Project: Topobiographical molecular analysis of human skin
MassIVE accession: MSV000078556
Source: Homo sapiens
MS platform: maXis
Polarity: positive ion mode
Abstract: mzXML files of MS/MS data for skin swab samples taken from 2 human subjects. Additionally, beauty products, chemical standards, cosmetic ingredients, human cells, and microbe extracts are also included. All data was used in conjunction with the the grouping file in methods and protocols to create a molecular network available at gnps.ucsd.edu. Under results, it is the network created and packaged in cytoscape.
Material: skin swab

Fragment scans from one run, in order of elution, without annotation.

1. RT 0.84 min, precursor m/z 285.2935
(103.075, 100); (117.089, 95); (109.102, 73); (177.163, 62); (125.092, 57); (97.068, 43); (113.132, 43); (283.122, 43); (121.101, 42); (157.122, 42); (173.152, 40); (95.087, 38); (129.055, 38); (200.977, 38); (109.066, 37); (265.249, 37); (99.086, 35); (137.128, 35); (139.112, 35); (145.122, 35); (163.144, 35); (171.169, 35)

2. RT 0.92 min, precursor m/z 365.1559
(273.073, 100); (282.103, 87); (323.143, 87); (136.067, 83); (233.079, 61)

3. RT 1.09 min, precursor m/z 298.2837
(257.247, 100); (275.254, 16); (258.252, 11); (103.075, 11); (209.996, 10); (149.131, 10); (111.117, 9); (239.237, 9); (249.029, 9); (126.983, 9); (256.110, 8); (109.101, 8); (157.092, 8); (167.053, 8); (210.123, 8); (277.967, 8); (171.083, 7); (189.064, 7); (261.216, 7)

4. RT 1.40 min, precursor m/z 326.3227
(285.279, 100); (286.278, 15); (268.270, 14); (303.291, 13); (193.201, 10); (121.100, 9); (95.086, 8); (177.164, 8); (141.165, 8); (195.171, 8); (304.293, 8); (196.172, 8); (151.146, 7); (263.906, 7); (305.291, 7); (308.223, 7); (125.097, 7); (153.164, 7); (286.100, 7); (167.138, 6); (267.267, 5)

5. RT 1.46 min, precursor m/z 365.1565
(281.038, 100); (287.993, 77); (167.070, 68); (319.077, 65); (243.088, 61); (207.062, 55)

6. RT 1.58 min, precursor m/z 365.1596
(167.066, 100); (268.076, 97); (175.006, 74); (117.092, 71); (96.999, 68); (183.101, 65); (244.019, 62); (304.749, 62); (207.059, 59); (305.253, 59); (312.840, 59); (345.116, 59); (143.109, 56); (195.974, 56); (223.045, 56); (232.077, 47); (251.977, 47); (245.073, 41); (347.124, 41)

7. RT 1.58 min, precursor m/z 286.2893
(103.075, 100); (183.095, 30); (266.143, 30); (144.155, 29); (229.228, 28); (263.077, 27); (102.061, 25); (126.097, 25); (149.097, 24); (227.120, 24); (233.237, 24); (268.262, 24); (113.085, 22); (127.148, 22); (97.065, 21); (99.080, 21); (173.154, 21); (180.087, 21); (185.197, 21); (209.090, 21); (215.194, 21); (199.066, 19)

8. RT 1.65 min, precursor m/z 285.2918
(103.076, 100); (121.102, 74); (201.182, 66); (111.078, 64); (117.090, 62); (216.207, 60); (91.054, 48); (153.127, 48); (217.077, 48); (98.065, 46); (145.118, 46); (245.070, 46); (268.933, 46); (269.132, 46); (107.084, 44); (113.057, 44); (173.153, 44); (227.012, 44); (229.156, 44); (268.030, 44); (97.105, 42); (123.110, 42)

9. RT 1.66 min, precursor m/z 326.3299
(285.278, 100); (286.279, 24); (267.268, 17); (303.292, 16); (103.071, 14); (111.115, 13); (268.271, 12); (109.102, 11); (123.116, 11); (266.253, 9); (249.264, 8); (133.046, 8); (205.178, 8); (237.991, 8); (287.292, 8); (121.106, 8); (201.002, 8); (304.294, 8); (123.081, 7); (224.201, 7); (241.142, 7); (139.111, 7)

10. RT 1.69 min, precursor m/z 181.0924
(97.967, 100); (171.087, 82); (159.970, 77); (141.959, 68); (165.087, 65); (136.950, 44); (140.056, 44); (172.086, 44); (142.093, 42); (159.069, 42); (147.046, 40); (142.065, 39); (117.935, 37); (95.087, 35); (125.063, 35); (127.052, 33); (139.963, 33); (155.075, 33); (177.975, 33)

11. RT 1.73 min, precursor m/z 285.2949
(215.199, 100); (97.063, 52); (103.076, 52); (125.095, 52); (247.241, 52); (168.152, 48); (177.164, 37); (243.226, 37); (241.272, 33); (170.008, 30); (166.036, 29); (249.111, 29); (115.079, 28); (131.107, 28); (146.121, 28); (161.126, 28); (191.186, 28); (242.029, 28); (265.252, 28); (266.305, 28); (139.111, 27); (245.066, 27)

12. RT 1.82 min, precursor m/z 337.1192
(181.083, 100); (235.053, 30); (188.071, 29); (206.096, 27); (196.066, 26); (229.081, 23); (295.034, 23); (183.096, 21)

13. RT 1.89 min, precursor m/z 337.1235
(335.146, 100); (112.114, 62); (248.929, 57); (123.044, 54); (236.026, 54); (260.070, 54); (226.081, 51); (295.078, 51)

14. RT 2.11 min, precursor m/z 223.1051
(165.093, 100); (207.133, 85); (218.029, 85); (139.038, 77); (142.983, 73); (149.066, 73); (205.054, 58)

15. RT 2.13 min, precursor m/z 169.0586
(141.055, 100); (111.008, 16); (109.029, 14); (126.031, 13); (142.059, 12); (125.059, 12); (110.035, 11); (109.062, 9); (154.024, 8); (130.006, 7); (107.089, 7); (112.047, 6); (133.051, 6); (139.043, 6); (155.035, 6); (124.014, 5); (131.952, 5); (150.119, 5); (111.041, 5); (111.079, 5); (151.077, 5); (112.011, 4)

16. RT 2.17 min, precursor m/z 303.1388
(137.060, 100); (122.037, 21); (241.087, 11); (273.109, 6); (138.066, 6); (94.043, 6); (153.067, 6); (167.071, 5); (169.065, 5); (151.041, 5); (274.118, 5); (107.052, 5); (149.061, 5); (108.055, 4); (163.038, 4); (123.044, 3); (151.078, 3); (269.142, 3); (152.061, 3); (165.072, 3); (136.049, 3); (185.094, 3)

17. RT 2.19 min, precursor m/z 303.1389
(137.061, 100); (122.036, 16); (138.063, 14); (152.061, 11); (149.054, 7); (168.090, 7); (94.043, 5); (167.068, 5); (273.113, 4); (211.072, 4); (153.066, 4); (237.097, 4); (133.062, 4); (241.080, 4); (118.041, 3); (137.092, 3); (182.066, 3); (254.084, 3); (193.066, 3); (214.102, 3); (301.159, 3); (152.084, 3)

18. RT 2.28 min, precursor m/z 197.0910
(151.040, 100); (179.069, 55); (125.059, 28); (181.087, 21); (152.042, 15); (149.061, 13); (135.082, 10); (95.049, 9); (111.081, 8); (180.072, 8); (152.076, 7); (153.079, 7); (153.096, 7); (151.081, 7); (108.019, 6); (195.103, 6); (164.067, 6); (180.095, 6); (121.056, 5); (150.055, 5); (166.062, 5); (175.994, 5)

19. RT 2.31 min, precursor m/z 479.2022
(227.092, 100); (209.081, 98); (185.080, 89); (281.102, 71); (299.112, 40); (197.081, 35); (228.094, 26); (178.062, 21); (251.091, 20); (317.122, 19); (194.056, 18); (153.055, 17); (115.038, 17); (311.111, 17); (167.070, 16); (282.106, 16); (154.062, 15); (186.084, 14); (183.061, 12); (263.093, 12); (203.070, 11); (139.077, 10)

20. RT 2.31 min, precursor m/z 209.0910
(194.056, 100); (178.064, 30); (179.070, 26); (135.043, 25); (195.062, 19); (200.059, 18); (149.124, 16); (134.108, 15); (105.073, 14); (124.085, 14); (179.033, 14); (166.062, 13); (192.105, 13); (131.095, 13); (138.090, 13); (149.094, 13); (161.063, 13); (163.116, 12); (168.074, 12); (193.125, 12); (181.085, 11); (105.034, 10)

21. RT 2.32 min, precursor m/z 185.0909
(153.054, 100); (154.061, 38); (125.060, 36); (123.080, 33); (151.076, 29); (169.083, 23); (170.059, 21); (95.087, 16); (139.038, 15); (110.035, 11); (97.970, 10); (141.959, 9); (155.064, 8); (96.087, 7); (141.087, 7); (164.950, 7); (183.058, 7); (111.044, 7); (99.048, 6); (142.057, 6); (146.954, 6); (140.038, 6)

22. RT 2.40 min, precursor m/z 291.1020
(139.039, 100); (123.044, 61); (165.055, 33); (207.066, 30); (115.051, 16); (147.043, 13); (105.033, 13); (111.044, 13); (208.069, 13); (188.071, 10); (135.047, 9); (103.053, 9); (116.060, 9); (174.065, 8); (213.056, 8); (95.049, 8); (140.043, 8); (167.063, 8); (289.125, 8); (141.045, 8); (289.159, 8); (125.059, 7)

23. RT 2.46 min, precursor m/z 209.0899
(123.077, 100); (149.096, 92); (95.086, 62); (207.139, 62); (207.098, 57); (149.061, 45); (165.141, 45); (191.134, 45); (196.072, 45); (105.033, 43); (166.119, 40); (113.059, 38); (133.096, 38); (140.043, 38); (177.053, 38); (179.061, 38); (190.137, 38); (200.053, 38); (109.068, 37); (147.116, 37); (161.133, 37); (175.032, 37)

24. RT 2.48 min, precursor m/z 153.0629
(125.061, 100); (135.081, 52); (100.036, 29); (98.987, 24); (93.031, 23); (94.035, 23); (107.086, 23); (112.091, 23); (116.993, 23); (111.965, 22); (137.055, 22); (111.039, 21); (123.119, 21); (126.005, 21); (131.025, 21); (146.042, 21); (110.035, 20); (151.076, 18)

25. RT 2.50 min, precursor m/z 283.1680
(281.143, 100); (265.142, 79); (125.100, 71); (181.005, 41); (266.142, 39); (105.069, 37); (122.113, 37); (202.035, 34); (209.121, 34); (183.101, 33); (167.109, 32); (249.148, 30); (281.205, 30); (101.061, 29); (195.098, 29); (223.096, 29); (268.196, 29); (268.167, 28); (111.077, 26); (121.100, 26); (225.105, 26); (241.037, 26)

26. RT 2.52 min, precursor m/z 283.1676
(281.133, 100); (265.140, 50); (266.145, 33); (195.176, 31); (205.124, 28); (201.132, 25); (200.039, 24); (141.059, 21); (230.995, 21); (117.095, 20); (188.054, 20); (201.865, 20); (251.086, 20); (213.892, 19); (215.194, 19); (125.065, 19); (241.056, 19); (265.074, 19); (107.082, 18); (147.082, 18); (155.139, 18); (193.077, 18)

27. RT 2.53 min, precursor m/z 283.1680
(281.134, 100); (251.088, 62); (227.073, 35); (265.144, 28); (266.150, 25); (245.088, 19); (242.080, 17); (247.135, 16); (159.135, 15); (128.020, 14); (158.042, 14); (185.056, 13); (211.101, 13); (217.126, 13); (107.090, 13); (236.078, 12); (98.977, 11); (109.064, 11); (217.061, 11); (223.048, 11); (253.087, 11); (119.087, 11)

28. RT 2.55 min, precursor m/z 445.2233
(265.144, 100); (247.133, 22); (266.147, 16); (235.132, 5); (218.126, 5); (105.072, 5); (123.079, 4); (248.137, 4); (133.101, 4); (217.121, 4); (147.081, 4); (189.091, 4); (145.097, 4); (283.151, 3); (111.047, 3); (139.151, 3); (364.190, 3); (133.069, 3); (389.686, 3); (131.089, 3); (183.109, 3); (261.940, 3)

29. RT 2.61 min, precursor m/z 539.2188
(283.149, 100); (281.139, 91); (267.160, 89); (365.127, 76); (537.183, 71); (271.089, 67); (470.880, 65); (193.051, 60); (309.131, 60); (376.147, 55); (151.036, 51); (337.108, 51); (493.303, 49); (184.005, 45); (357.133, 45); (117.066, 44); (137.064, 44); (255.134, 44); (348.154, 44); (226.105, 42); (347.150, 42); (416.128, 42)

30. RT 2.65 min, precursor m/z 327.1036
(175.038, 100); (285.277, 40); (147.043, 37); (325.164, 37); (205.052, 15); (203.039, 14); (163.038, 13); (304.295, 13); (303.286, 11); (123.043, 11); (187.169, 11); (164.044, 10); (155.107, 9); (199.104, 9); (171.119, 9); (189.052, 9); (121.031, 9); (195.107, 9); (119.050, 8); (135.114, 8); (137.135, 8); (145.095, 8)

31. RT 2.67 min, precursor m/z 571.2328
(181.049, 100); (343.102, 32); (319.114, 15); (199.060, 15); (182.053, 14); (153.055, 13); (181.083, 13); (337.129, 9); (569.200, 9); (221.078, 8); (241.068, 8); (167.071, 8); (284.156, 8); (325.092, 8); (229.111, 7); (283.152, 7); (235.094, 6); (219.099, 6); (278.348, 6); (355.096, 6); (237.130, 5); (344.104, 5)

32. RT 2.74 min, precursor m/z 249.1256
(187.075, 100); (115.053, 65); (128.063, 56); (129.069, 49); (159.079, 47); (157.062, 39); (155.060, 38); (204.078, 35); (173.061, 31); (189.091, 30); (205.085, 30); (231.103, 29); (213.110, 28); (160.052, 27); (145.067, 25); (195.101, 24); (221.114, 24); (216.075, 24); (117.072, 22); (161.095, 22); (199.077, 22); (139.054, 22)

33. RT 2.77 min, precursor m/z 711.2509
(365.138, 100); (185.079, 82); (581.705, 82); (195.074, 79); (284.076, 79); (133.028, 75); (181.048, 75); (186.107, 75); (196.066, 75); (247.019, 75); (255.159, 75); (332.085, 75); (440.101, 75); (141.050, 71); (178.083, 71); (383.221, 71); (464.170, 71); (675.180, 71); (126.061, 68); (258.048, 68); (321.134, 68); (379.142, 68)

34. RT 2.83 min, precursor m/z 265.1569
(147.082, 100); (159.079, 83); (175.071, 83); (129.072, 81); (193.086, 73); (139.115, 65); (167.109, 65); (249.112, 62); (145.071, 50); (180.065, 48); (191.111, 48); (111.043, 46); (131.047, 46); (147.031, 46); (160.116, 46); (161.920, 46); (200.118, 46); (205.041, 46); (213.131, 46); (231.136, 46); (247.238, 46); (254.081, 46)

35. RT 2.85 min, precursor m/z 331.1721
(287.128, 100); (151.074, 80); (313.143, 63); (255.103, 61); (149.059, 47); (285.113, 45); (137.059, 44); (189.089, 41); (281.115, 34); (195.080, 30); (167.072, 23); (165.069, 21); (122.035, 18); (163.077, 18); (227.103, 18); (279.155, 16); (181.063, 15); (105.031, 15); (237.092, 14); (256.105, 14); (211.073, 14); (253.122, 14)

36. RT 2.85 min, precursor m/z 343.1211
(181.050, 100); (325.092, 26); (182.053, 13); (199.059, 10); (163.076, 10); (97.029, 8); (140.046, 7); (155.070, 7); (326.095, 7); (123.009, 5); (153.056, 5); (200.060, 5); (110.037, 4); (164.077, 4); (341.191, 4); (123.045, 3); (138.031, 3); (108.021, 3); (258.077, 3); (127.037, 3); (291.163, 3); (325.144, 3)

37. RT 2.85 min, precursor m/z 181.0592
(153.053, 100); (138.030, 46); (108.023, 41); (159.066, 29); (141.092, 27); (171.064, 27); (123.007, 26); (172.070, 26); (147.046, 25); (107.070, 23); (124.014, 23); (139.040, 22); (139.076, 22); (143.088, 22); (173.067, 22); (110.035, 21); (138.067, 21); (150.999, 21); (165.091, 19); (95.014, 15)

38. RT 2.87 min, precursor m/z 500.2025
(181.050, 100); (343.100, 30); (199.060, 17); (182.053, 14); (325.091, 13); (432.098, 7); (153.054, 5); (239.131, 5); (167.072, 5); (155.070, 4); (283.076, 4); (283.146, 4); (241.104, 4); (140.043, 3); (200.063, 3); (141.050, 2); (193.159, 2); (346.074, 2); (227.126, 2); (283.175, 2); (301.164, 2); (381.091, 2)

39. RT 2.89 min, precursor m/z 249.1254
(187.076, 100); (233.082, 77); (115.054, 61); (159.082, 61); (189.089, 52); (161.059, 52); (204.079, 43); (216.077, 40); (231.104, 39); (221.118, 36); (157.062, 35); (145.067, 33); (129.069, 31); (199.078, 27); (158.073, 27); (221.084, 25); (139.060, 22); (202.052, 21); (205.078, 21); (198.078, 20); (128.060, 19); (147.046, 19)

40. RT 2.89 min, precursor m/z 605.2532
(250.110, 100); (249.113, 89); (189.052, 87); (254.170, 78); (257.008, 68); (314.027, 68); (602.155, 68); (145.049, 62); (133.104, 59); (215.071, 59); (251.115, 59); (405.186, 59); (307.154, 57); (365.142, 57); (505.307, 57); (139.040, 54); (339.177, 54); (345.118, 54); (349.202, 54); (404.138, 54); (522.201, 54); (233.083, 51)

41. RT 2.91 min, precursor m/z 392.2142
(260.151, 100); (261.148, 25); (189.068, 22); (188.058, 19); (137.061, 18); (160.059, 13); (181.051, 10); (374.130, 10); (260.083, 9); (373.138, 9); (167.109, 8); (174.079, 8); (359.237, 7); (285.107, 7); (161.061, 7); (183.133, 7); (199.075, 7); (242.136, 7); (277.093, 7); (153.059, 6); (221.087, 6); (242.057, 6)

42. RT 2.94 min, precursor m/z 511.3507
(267.156, 100); (268.162, 28); (313.094, 12); (137.060, 12); (185.113, 12); (463.187, 11); (151.042, 10); (317.137, 9); (149.059, 8); (152.042, 8); (194.072, 8); (264.145, 8); (319.115, 8); (330.124, 8); (226.060, 8); (217.141, 7); (229.023, 7); (307.090, 7); (123.043, 7); (169.073, 7); (198.078, 7); (265.129, 7)

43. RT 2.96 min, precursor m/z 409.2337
(247.085, 100); (265.094, 50); (185.120, 12); (407.219, 11); (131.040, 11); (363.202, 11); (129.025, 9); (331.126, 9); (201.082, 8); (219.120, 8); (268.073, 8); (126.980, 8); (193.080, 8); (175.064, 8); (233.122, 8); (312.985, 8); (110.005, 7); (197.081, 7); (237.106, 7); (288.088, 7); (392.170, 7); (113.025, 7)

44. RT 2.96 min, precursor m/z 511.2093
(181.049, 100); (343.102, 38); (267.157, 25); (325.092, 20); (259.098, 15); (199.063, 14); (182.055, 13); (125.061, 10); (301.085, 9); (153.058, 9); (344.100, 9); (277.114, 8); (284.083, 7); (475.196, 7); (299.087, 6); (403.272, 6); (138.029, 6); (315.102, 6); (242.156, 6); (155.072, 5); (241.065, 5); (313.108, 5)

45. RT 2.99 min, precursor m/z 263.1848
(227.127, 100); (245.138, 81); (182.105, 33); (246.141, 31); (125.095, 23); (227.163, 22); (171.103, 14); (209.154, 9); (189.109, 9); (228.133, 8); (97.099, 7); (175.063, 7); (135.079, 7); (235.063, 6); (228.164, 6); (217.052, 5); (151.109, 5); (197.036, 5); (96.997, 5); (121.097, 5); (219.090, 5); (190.117, 5)

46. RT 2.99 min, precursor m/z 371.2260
(209.152, 100); (137.097, 25); (145.050, 19); (191.144, 17); (369.225, 17); (133.100, 12); (165.129, 10); (210.157, 10); (211.169, 9); (193.159, 9); (231.077, 7); (115.053, 7); (315.201, 7); (233.146, 7); (105.071, 7); (201.024, 7); (333.173, 7); (123.074, 6); (175.147, 6); (149.131, 6); (151.153, 6); (157.081, 6)

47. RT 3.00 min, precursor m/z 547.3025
(285.131, 100); (286.135, 30); (545.260, 20); (267.155, 19); (245.070, 8); (287.109, 8); (251.087, 6); (268.178, 6); (137.064, 6); (193.078, 6); (531.215, 6); (110.972, 5); (209.054, 5); (257.094, 5); (150.053, 5); (213.070, 5); (225.117, 5); (241.059, 5); (264.103, 5); (303.115, 5); (424.058, 5); (189.045, 5)

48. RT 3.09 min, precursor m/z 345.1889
(185.114, 100); (163.075, 47); (177.092, 37); (221.118, 23); (343.169, 22); (178.092, 14); (105.033, 13); (105.071, 12); (122.034, 12); (181.048, 12); (164.080, 11); (137.059, 10); (332.719, 9); (116.060, 9); (195.102, 8); (251.142, 8); (138.067, 8); (194.077, 8); (234.072, 8); (279.165, 8); (343.076, 8); (129.068, 7)

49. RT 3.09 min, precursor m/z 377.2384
(189.112, 100); (171.101, 92); (248.139, 28); (125.096, 24); (190.115, 11); (172.105, 10); (97.100, 7); (150.065, 7); (179.072, 4); (126.099, 4); (153.089, 4); (149.052, 4); (111.079, 3); (195.139, 3); (375.205, 3); (207.099, 3); (305.169, 3); (357.142, 3); (173.106, 2); (171.129, 2); (185.113, 2); (207.065, 2)

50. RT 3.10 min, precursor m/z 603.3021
(415.162, 100); (245.070, 31); (263.081, 30); (416.169, 25); (227.058, 24); (209.048, 19); (210.050, 8); (264.089, 8); (433.166, 8); (228.062, 8); (189.040, 8); (331.107, 7); (361.135, 7); (395.205, 6); (209.081, 6); (233.124, 6); (359.116, 6); (201.053, 6); (361.160, 6); (417.188, 6); (197.050, 5); (171.032, 5)

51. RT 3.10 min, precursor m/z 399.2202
(211.092, 100); (212.097, 20); (123.045, 14); (259.061, 14); (383.156, 13); (254.001, 10); (327.082, 9); (397.214, 9); (135.077, 8); (209.075, 8); (209.118, 8); (216.034, 8); (141.965, 8); (155.102, 8); (161.061, 8); (219.055, 8); (247.096, 8); (91.051, 7); (189.121, 7); (238.114, 7); (246.067, 7); (356.131, 7)

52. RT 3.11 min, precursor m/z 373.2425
(211.169, 100); (193.159, 44); (135.116, 24); (109.101, 17); (175.148, 16); (212.172, 14); (185.114, 14); (133.102, 10); (121.102, 8); (123.080, 8); (194.162, 8); (107.085, 6); (119.087, 6); (137.094, 5); (191.141, 5); (165.161, 4); (195.163, 4); (107.050, 4); (173.127, 3); (179.070, 3); (117.071, 3); (109.063, 3)

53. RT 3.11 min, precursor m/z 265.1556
(209.118, 100); (249.147, 58); (173.059, 42); (109.064, 35); (190.062, 30); (197.118, 28); (249.112, 23); (229.146, 22); (147.113, 20); (245.144, 20); (189.093, 19); (152.047, 18); (203.144, 18); (205.084, 18); (145.071, 17); (165.087, 17); (171.098, 17); (127.054, 17); (207.133, 17); (112.047, 16); (187.057, 16); (191.108, 16)

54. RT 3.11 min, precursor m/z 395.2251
(393.192, 100); (163.078, 32); (189.111, 31); (211.092, 31); (162.071, 29); (167.076, 27); (152.066, 26); (251.161, 26); (262.133, 26); (315.674, 26); (191.101, 25); (215.065, 25); (299.132, 25); (121.097, 24); (232.181, 24); (241.074, 24); (303.151, 24); (339.085, 24); (341.193, 24); (96.054, 23); (185.109, 23); (237.078, 23)

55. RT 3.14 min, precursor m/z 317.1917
(107.049, 100); (133.064, 47); (187.111, 29); (149.061, 18); (282.157, 15); (105.032, 14); (108.051, 13); (113.093, 12); (281.149, 12); (283.152, 11); (131.047, 10); (147.079, 9); (150.064, 9); (161.098, 8); (297.140, 8); (220.112, 8); (221.121, 8); (241.068, 7); (151.116, 7); (173.020, 7); (188.114, 7); (149.032, 7)

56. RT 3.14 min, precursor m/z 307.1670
(247.078, 100); (305.135, 69); (250.109, 62); (249.107, 56); (264.074, 53); (278.053, 51); (131.109, 49); (181.043, 49); (151.114, 47); (235.169, 44); (238.086, 44); (287.039, 44); (133.030, 42); (243.178, 42); (188.115, 40)

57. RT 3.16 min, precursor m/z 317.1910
(107.049, 100); (149.060, 51); (133.064, 27); (105.033, 26); (187.111, 21); (281.150, 14); (300.169, 13); (171.096, 12); (283.097, 12); (299.166, 12); (215.903, 11); (171.070, 10); (121.069, 10); (181.091, 10); (213.078, 10); (99.047, 9); (177.091, 9); (315.090, 9); (265.180, 9); (91.052, 8); (147.075, 8); (150.060, 8)

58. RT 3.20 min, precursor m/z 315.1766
(107.048, 100); (133.064, 53); (105.070, 11); (149.059, 11); (134.069, 11); (108.051, 10); (191.105, 10); (177.089, 9); (115.054, 5); (165.095, 4); (280.149, 4); (297.147, 3); (179.119, 3); (250.173, 3); (105.037, 3); (123.048, 3); (184.100, 3); (263.170, 3); (281.174, 3); (150.063, 3); (121.064, 2); (122.069, 2)

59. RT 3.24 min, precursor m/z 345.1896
(137.059, 100); (163.076, 60); (122.035, 17); (181.049, 16); (105.033, 16); (133.066, 15); (151.074, 14); (185.113, 13); (203.108, 13); (164.079, 12); (295.130, 12); (102.047, 11); (327.156, 11); (145.061, 10); (103.053, 10); (94.041, 9); (138.063, 9); (175.078, 9); (293.172, 9); (295.163, 7); (127.039, 7); (220.086, 6)

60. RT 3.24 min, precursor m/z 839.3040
(181.050, 100); (313.090, 33); (343.100, 28); (325.093, 24); (199.058, 21); (283.075, 20); (153.053, 18); (151.040, 16); (275.094, 16); (182.053, 15); (241.065, 15); (253.070, 14); (211.062, 14); (227.092, 12); (319.187, 11); (497.172, 11); (140.047, 10); (538.163, 10); (209.116, 10); (307.082, 10); (344.092, 10); (386.118, 10)

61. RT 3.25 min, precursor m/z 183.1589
(156.137, 100); (181.048, 48); (153.055, 20); (157.144, 12); (117.980, 8); (125.058, 8); (181.081, 7); (171.067, 6); (123.009, 5); (141.974, 5); (146.073, 5); (171.033, 5); (127.088, 5); (145.109, 5); (147.118, 5); (164.108, 5); (164.990, 5); (97.070, 5); (111.079, 5); (154.057, 5); (123.041, 4); (165.090, 4)

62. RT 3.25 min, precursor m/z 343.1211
(181.050, 100); (163.075, 45); (137.060, 31); (325.093, 29); (326.095, 27); (151.073, 24); (341.258, 17); (227.138, 16); (105.034, 14); (182.051, 13); (331.665, 13); (125.065, 12); (135.082, 12); (133.064, 11); (155.072, 11); (301.083, 11); (125.023, 10); (227.108, 10); (341.180, 10); (153.049, 10); (225.146, 10); (231.032, 10)

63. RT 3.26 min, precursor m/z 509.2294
(181.050, 100); (343.103, 22); (199.060, 14); (325.093, 11); (140.046, 10); (153.052, 10); (182.054, 10); (344.110, 8); (233.078, 5); (171.064, 3); (183.054, 3); (138.035, 3); (110.037, 3); (291.048, 3); (97.029, 2); (185.116, 2); (219.806, 2); (221.049, 2); (326.091, 2); (189.130, 2); (347.139, 2); (99.042, 2)
